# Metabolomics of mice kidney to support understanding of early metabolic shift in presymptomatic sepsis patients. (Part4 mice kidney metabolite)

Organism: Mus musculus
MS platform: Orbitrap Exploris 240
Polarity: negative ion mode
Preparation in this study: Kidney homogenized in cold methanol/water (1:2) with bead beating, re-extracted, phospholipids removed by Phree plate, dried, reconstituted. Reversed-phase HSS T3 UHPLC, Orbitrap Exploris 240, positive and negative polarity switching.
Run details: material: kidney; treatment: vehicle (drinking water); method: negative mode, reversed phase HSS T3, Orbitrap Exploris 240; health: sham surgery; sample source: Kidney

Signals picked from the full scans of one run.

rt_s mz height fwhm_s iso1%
364 339.992 2.0e5 3 -
364 351.028 1.3e5 3 -
364 375.968 1.0e5 3 -
364 377.965 7.2e4 3 -
364 341.000 6.8e4 3 20
364 353.029 6.0e4 3 -
365 171.012 1.6e5 5 -
365 212.002 1.4e5 3 -
365 490.247 1.0e5 3 -
365 378.038 8.2e4 3 -
365 448.137 7.4e4 3 -
366 302.172 2.9e5 3 -
366 334.144 2.7e5 3 -
366 375.171 1.2e5 3 -
366 416.165 1.1e5 3 -
366 247.028 9.7e4 3 -
366 366.180 3.2e5 3 15
366 269.067 3.1e5 3 17
366 393.199 2.9e5 3 -
366 465.097 2.3e5 3 -
366 455.069 2.2e5 3 -
366 457.065 1.6e5 3 -
366 475.126 1.5e5 3 -
366 398.191 1.3e5 3 -
366 318.149 1.3e5 3 -
366 628.848 1.2e5 3 -
366 420.099 1.1e5 3 -
366 684.331 9.6e4 3 -
366 387.188 9.5e4 3 -
366 389.186 9.2e4 3 -
366 487.253 8.1e4 3 -
366 602.262 7.4e4 3 -
366 376.188 7.2e4 5 -
366 494.193 7.0e4 2 -
367 364.049 5.3e5 3 16
367 292.130 4.4e5 3 15
367 560.367 3.5e5 3 -
367 558.236 2.9e5 3 -
367 354.020 2.9e5 3 -
367 548.207 2.8e5 3 -
367 329.081 2.3e5 3 -
367 343.149 1.9e5 5 14
367 674.343 1.9e5 3 64
367 319.052 1.7e5 3 -
367 356.017 1.7e5 3 -
367 355.028 1.7e5 3 -
367 297.143 1.6e5 3 -
367 286.177 1.4e5 5 -
367 357.250 1.2e5 3 -
367 357.025 1.1e5 3 -
367 370.084 9.2e4 5 -
367 328.073 9.1e4 3 -
367 230.153 7.3e4 4 -
367 331.081 7.2e4 3 -
367 397.068 6.9e4 4 -
367 688.366 6.0e4 3 -
368 619.368 5.1e5 3 -
368 518.320 4.3e5 4 26
368 221.093 4.1e5 3 -
368 356.144 1.2e5 3 -
368 400.081 1.2e5 2 -
368 599.317 1.2e5 3 60
368 342.076 1.2e5 3 -
368 329.183 1.0e5 3 -
368 705.794 9.3e4 3 -
368 341.068 9.2e4 3 -
368 387.073 8.6e4 3 -
368 320.162 7.3e4 3 -
368 399.073 6.3e4 3 -
368 577.320 4.4e5 3 -
368 351.152 3.8e5 3 -
368 324.133 3.4e5 3 15
368 408.178 2.9e5 3 24
368 550.292 2.9e5 3 -
368 258.146 2.5e5 3 -
368 274.120 2.0e5 3 -
368 504.231 2.0e5 3 47
368 491.291 1.9e5 3 -
368 460.155 1.8e5 3 -
368 375.120 1.6e5 3 -
368 156.067 1.5e5 3 -
368 406.050 1.5e5 3 -
368 315.117 1.0e5 5 -
368 368.144 9.1e4 3 -
368 394.199 8.6e4 5 -
368 396.022 6.6e4 5 -
369 260.104 4.7e5 3 -
369 875.420 4.3e5 3 97
369 300.193 2.4e5 3 -
369 555.279 2.3e5 3 -
369 485.225 2.3e5 3 26
369 630.384 1.9e5 2 -
369 472.278 1.5e5 3 -
369 188.093 1.3e5 3 -
369 600.319 1.2e5 3 59
369 390.170 1.0e5 3 -
369 414.185 7.3e4 3 -
369 542.239 6.7e4 3 -
370 348.005 4.0e5 3 -
370 349.013 3.1e5 3 -
370 642.322 2.2e5 2 29
370 832.347 2.2e5 3 81
370 385.257 2.1e5 3 -
370 227.140 2.1e5 14 15
370 271.070 1.5e5 3 -
370 431.288 1.1e5 5 -
370 338.984 1.1e5 3 -
370 350.172 9.4e4 3 -
370 394.010 9.3e4 3 -
370 506.944 9.2e4 3 -
370 417.000 7.8e4 3 -
370 390.016 7.7e4 3 -
370 902.823 6.7e4 3 -
370 302.136 6.3e4 8 -
370 346.209 4.6e5 3 -
370 300.204 3.2e5 3 -
370 287.023 2.1e5 3 -
370 318.167 2.1e5 3 -
370 451.169 2.0e5 3 -
370 366.214 1.8e5 3 -
370 145.051 1.6e5 3 -
370 669.337 1.6e5 3 38
370 403.183 1.5e5 3 -
370 825.727 1.0e5 3 -
370 432.159 6.8e4 3 -
371 380.146 3.9e5 3 -
371 859.407 2.3e5 3 80
371 495.283 1.7e5 2 -
372 117.056 2.6e5 3 -
372 380.031 2.2e5 3 18
372 391.981 2.1e5 3 -
372 553.228 1.7e5 3 -
372 818.842 1.5e5 3 101
372 328.115 1.5e5 3 -
372 370.002 1.3e5 3 -
372 360.042 1.3e5 3 -
372 401.094 1.2e5 3 -
372 730.359 1.2e5 3 -
372 591.263 9.8e4 3 -
372 335.034 9.6e4 3 -
372 291.116 8.2e4 3 -
372 394.047 7.9e4 3 -
372 554.284 6.0e4 3 -
372 620.134 4.5e5 3 38
372 672.348 4.4e5 3 46
372 215.002 4.0e5 3 -
372 365.044 3.6e5 3 -
372 389.984 3.4e5 3 -
372 333.107 2.5e5 3 -
372 355.015 2.5e5 3 -
372 554.146 2.3e5 3 -
372 274.986 2.3e5 3 -
372 399.188 2.2e5 3 -
372 367.045 1.6e5 3 -
372 390.992 1.5e5 3 -
372 356.004 1.5e5 3 -
372 448.094 1.4e5 3 -
372 840.506 1.2e5 3 -
372 269.984 1.0e5 3 -
372 449.101 9.7e4 3 -
372 433.032 9.6e4 3 -
372 392.988 9.5e4 3 -
372 417.165 8.9e4 3 -
372 400.013 8.8e4 3 -
372 357.013 8.1e4 3 -
372 733.387 7.8e4 3 -
372 350.096 7.8e4 3 -
372 568.299 7.3e4 2 -
372 197.043 7.2e4 3 -
372 410.042 6.6e4 3 -
372 275.023 6.0e4 5 -
372 319.039 5.9e4 3 -
373 770.851 4.8e5 3 85
373 272.162 4.0e5 3 -
373 798.917 2.9e5 2 68
373 319.984 1.9e5 4 -
373 392.183 1.7e5 3 20
373 259.130 1.5e5 3 -
373 653.353 1.3e5 3 -
373 316.152 1.2e5 3 -
373 360.178 1.1e5 3 -
373 470.226 9.3e4 3 48
373 254.928 8.9e4 4 -
373 386.155 8.2e4 2 -
373 306.004 7.0e4 4 -
373 214.033 6.2e4 3 -
373 266.954 6.1e4 3 -
373 420.916 5.9e4 3 -
374 517.288 3.4e5 3 24
374 158.082 1.7e5 5 -
374 388.173 1.5e5 3 -
374 433.230 1.4e5 3 -
374 309.955 8.9e4 4 -
374 308.099 8.6e4 3 -
374 263.104 7.9e4 3 -
374 582.363 7.6e4 3 -
374 822.962 7.4e4 3 -
374 656.800 6.1e4 3 -
374 908.996 6.0e4 3 107
374 432.192 5.4e5 3 -
